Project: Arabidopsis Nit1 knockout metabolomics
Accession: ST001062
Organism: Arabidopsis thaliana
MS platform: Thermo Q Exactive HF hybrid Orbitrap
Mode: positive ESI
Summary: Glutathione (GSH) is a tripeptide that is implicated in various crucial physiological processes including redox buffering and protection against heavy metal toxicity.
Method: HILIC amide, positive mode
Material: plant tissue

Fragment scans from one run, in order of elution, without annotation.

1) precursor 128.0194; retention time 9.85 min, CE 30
125.275 947
119.860 965
96.400 966
80.695 987
79.375 985
66.445 999

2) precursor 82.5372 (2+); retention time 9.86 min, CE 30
115.002 17
101.438 17
100.024 74
80.035 218
76.781 17
71.530 100
71.029 999
62.024 73
52.887 18

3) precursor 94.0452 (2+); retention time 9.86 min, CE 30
140.721 11
137.163 10
100.024 22
82.537 14
80.535 23
80.034 205
71.530 96
71.029 999
62.024 51

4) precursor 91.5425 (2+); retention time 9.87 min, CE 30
141.654 999
65.176 927

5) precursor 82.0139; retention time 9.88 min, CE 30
82.014 25
80.034 249
77.009 12
71.029 999
62.024 46

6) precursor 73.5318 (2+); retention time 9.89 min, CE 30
118.035 73
100.024 156
82.014 31
80.034 212
71.530 82
71.029 999
68.526 27
62.024 60
59.521 83
50.516 20

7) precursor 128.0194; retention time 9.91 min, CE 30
108.138 999
83.476 962
79.442 960
78.801 951
55.834 973

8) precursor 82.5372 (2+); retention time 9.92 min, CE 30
118.035 19
100.025 59
97.229 15
80.535 36
80.034 292
71.530 147
71.029 999
62.024 69
59.522 25
51.721 15

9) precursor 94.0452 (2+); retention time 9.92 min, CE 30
170.709 20
160.624 20
150.674 19
103.624 21
100.024 21
80.034 317
76.202 21
71.530 136
71.029 999
62.024 83

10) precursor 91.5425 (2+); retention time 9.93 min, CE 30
153.608 923
132.837 820
98.066 869
87.818 999
81.587 858
50.316 822

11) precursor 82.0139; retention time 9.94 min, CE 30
82.014 27
80.035 246
77.009 13
71.029 999
62.024 60

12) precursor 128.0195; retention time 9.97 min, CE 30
109.326 999
74.391 825
58.800 817

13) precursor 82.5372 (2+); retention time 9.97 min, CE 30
118.035 21
100.025 79
82.537 22
80.535 23
80.034 314
71.530 102
71.029 999
62.024 45
55.055 22
50.858 20

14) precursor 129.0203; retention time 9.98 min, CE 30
112.112 999
84.081 262
72.081 67
58.065 137

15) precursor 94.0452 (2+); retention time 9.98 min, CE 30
80.034 288
75.537 19
72.081 19
71.530 143
71.073 85
71.029 999
70.825 18
62.455 19
62.024 81
57.058 36

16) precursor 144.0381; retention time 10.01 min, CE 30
134.929 636
114.908 607
114.891 565
98.061 792
88.076 999

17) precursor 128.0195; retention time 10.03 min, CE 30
115.326 822
110.920 935
103.913 892
75.479 954
59.153 999

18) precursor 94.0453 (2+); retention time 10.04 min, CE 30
172.617 59
127.544 57
116.345 57
97.223 56
80.035 310
71.029 999
61.848 62
55.882 62
53.712 61
51.420 58

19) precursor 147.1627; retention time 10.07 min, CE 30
130.142 241
113.116 502
96.992 33
76.095 56
75.092 46
73.084 904
72.081 999
59.069 40
58.065 41

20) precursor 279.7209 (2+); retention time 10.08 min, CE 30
430.339 155
282.217 153
279.721 999
271.208 314
270.716 230
199.145 169
130.086 142
129.102 391
86.096 219
84.081 939

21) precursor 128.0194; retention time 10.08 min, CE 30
110.060 489
87.146 431
82.065 999

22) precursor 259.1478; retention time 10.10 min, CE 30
253.985 219
235.973 999
228.595 151
225.364 142
190.988 163
67.359 135
56.587 149
54.884 130
50.617 128
50.589 141

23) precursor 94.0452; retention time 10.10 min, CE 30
87.801 95
73.586 97
71.530 114
71.029 999
58.532 102
54.249 92

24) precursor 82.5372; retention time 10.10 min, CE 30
71.029 999
56.050 119
55.054 228
54.993 146

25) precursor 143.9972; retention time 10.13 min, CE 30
102.000 142
96.414 159
84.960 999
79.802 164
74.339 159
64.423 149
61.688 142
54.669 145

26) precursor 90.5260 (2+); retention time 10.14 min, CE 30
111.002 96
95.123 91
79.018 149
76.516 101
76.177 71
72.081 100
67.510 200
58.505 127
56.965 999
50.126 73

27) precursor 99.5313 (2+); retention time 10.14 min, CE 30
69.034 674
58.029 999

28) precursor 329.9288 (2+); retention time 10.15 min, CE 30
380.897 46
251.942 157
250.939 807
233.931 134
232.929 999
222.943 43
216.299 124
214.918 121
204.933 113
186.923 42

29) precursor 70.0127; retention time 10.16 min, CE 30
67.510 360
58.505 104
56.965 999

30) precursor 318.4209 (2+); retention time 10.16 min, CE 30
354.897 229
336.888 258
250.941 81
232.929 243
224.939 956
214.017 354
206.929 999
188.919 265
160.924 88
52.058 71

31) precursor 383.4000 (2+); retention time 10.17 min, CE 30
729.899 766
529.344 808
481.611 732
471.129 716
350.898 719
271.746 686
250.940 982
221.814 999
182.204 768
59.044 627

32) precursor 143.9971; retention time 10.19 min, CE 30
131.438 999
119.866 865
113.413 864
104.458 757
84.960 825
81.543 869
74.461 722
64.686 805
63.463 880
51.398 692

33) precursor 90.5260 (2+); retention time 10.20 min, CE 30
146.336 683
145.267 664
114.033 642
102.765 679
97.691 652
82.176 597
56.965 999
56.481 709
53.365 627

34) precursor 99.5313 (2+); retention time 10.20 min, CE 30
82.065 142
69.034 600
58.029 999

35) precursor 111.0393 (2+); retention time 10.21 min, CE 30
218.628 260
106.004 999
101.025 389
100.335 240
87.993 293
80.912 204
70.331 204
70.066 228
68.049 278
61.646 199

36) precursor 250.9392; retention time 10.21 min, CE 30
202.015 902
191.154 836
189.739 896
161.555 999
101.645 995
65.593 833

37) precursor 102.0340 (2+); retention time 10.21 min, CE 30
85.029 518
79.018 594
74.097 572
72.081 477
71.952 364
71.073 712
67.510 385
60.045 475
58.066 597
56.965 999

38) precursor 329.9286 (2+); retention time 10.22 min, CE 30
251.943 116
250.939 911
233.931 106
232.928 999
222.945 97
214.918 136
204.933 67
186.923 67
176.940 44
84.960 33

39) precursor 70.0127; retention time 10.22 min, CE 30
67.510 399
58.505 73
56.965 999

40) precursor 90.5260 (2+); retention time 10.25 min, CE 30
142.619 209
138.610 206
76.515 348
72.081 401
67.510 476
56.968 168
56.965 999
51.668 212

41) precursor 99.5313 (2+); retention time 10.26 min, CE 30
82.065 140
69.034 691
58.029 999

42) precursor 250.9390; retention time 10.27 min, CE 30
250.940 392
232.929 999
140.122 198
92.122 229
62.005 232

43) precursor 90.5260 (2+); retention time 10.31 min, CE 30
100.860 154
88.158 151
76.516 161
76.392 175
72.081 708
58.927 150
56.965 999
54.544 156

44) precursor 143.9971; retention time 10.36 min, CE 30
140.780 480
84.960 999
68.536 395

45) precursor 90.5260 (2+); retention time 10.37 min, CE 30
136.699 131
73.084 132
72.081 999
67.510 183
56.965 497
54.653 120

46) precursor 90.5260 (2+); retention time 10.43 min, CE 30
172.132 100
167.839 110
162.127 90
78.359 94
72.081 999
67.510 99
56.965 152
50.409 92

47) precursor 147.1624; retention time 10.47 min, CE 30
130.143 195
123.965 48
113.116 395
112.113 46
76.095 37
75.092 44
73.084 999
72.081 912
58.066 36
56.058 31

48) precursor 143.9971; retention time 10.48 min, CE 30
98.060 566
84.960 999

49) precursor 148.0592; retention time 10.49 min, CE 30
148.059 856
98.060 448
73.084 999
73.007 412

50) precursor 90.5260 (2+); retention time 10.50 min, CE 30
72.081 999
60.511 93
57.906 88
57.688 82

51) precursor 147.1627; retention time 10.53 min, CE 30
130.142 225
123.964 62
113.116 524
112.112 34
85.084 39
75.092 43
73.084 903
72.081 999
58.066 42
56.058 36

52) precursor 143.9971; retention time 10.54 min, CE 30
136.279 683
93.681 660
84.960 999
76.118 684
73.770 700
62.205 624

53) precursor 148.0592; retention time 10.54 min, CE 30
148.059 999
137.965 421
82.065 476
75.014 361
72.081 573

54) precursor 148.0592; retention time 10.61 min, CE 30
148.059 869
98.871 538
98.106 535
98.060 475
84.044 524
73.084 999
72.106 528

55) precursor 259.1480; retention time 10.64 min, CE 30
218.892 566
192.897 445
84.960 999
69.938 442

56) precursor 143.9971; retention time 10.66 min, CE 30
120.647 785
118.310 658
116.972 964
98.060 999
59.116 745
54.450 634

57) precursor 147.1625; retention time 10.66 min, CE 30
130.143 219
123.964 63
117.975 30
113.116 337
85.084 47
75.092 33
73.084 999
72.081 945
58.065 41

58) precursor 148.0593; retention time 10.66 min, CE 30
148.059 999
103.038 935
89.022 919
84.044 894
57.987 658

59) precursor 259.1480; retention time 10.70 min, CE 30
231.227 491
218.882 999
202.645 488
84.960 479
66.339 422
62.245 467
60.582 373

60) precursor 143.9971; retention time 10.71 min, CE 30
98.060 999
88.076 412
